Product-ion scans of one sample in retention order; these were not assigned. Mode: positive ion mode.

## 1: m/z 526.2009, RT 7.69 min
mz, Intensity
292.0948, 100
238.1228, 52
260.1054, 13
117.0693, 10
105.0337, 10
282.0805, 6
264.0677, 6
293.0987, 6
239.1260, 6
122.0603, 4
294.0781, 4

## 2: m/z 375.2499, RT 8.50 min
mz, Intensity
179.0335, 100
375.2500, 44
177.0174, 21
165.0531, 18
180.0379, 10
358.3430, 5

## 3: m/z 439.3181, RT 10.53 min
mz, Intensity
439.3167, 100
437.3093, 5

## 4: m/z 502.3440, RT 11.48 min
mz, Intensity
250.0620, 100
376.2028, 18
251.0661, 13

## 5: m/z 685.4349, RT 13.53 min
mz, Intensity
685.4345, 100
553.3373, 3

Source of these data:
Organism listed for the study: Homo sapiens
Instrument: maXis
Project: Mattress Dust
Keywords: asthma
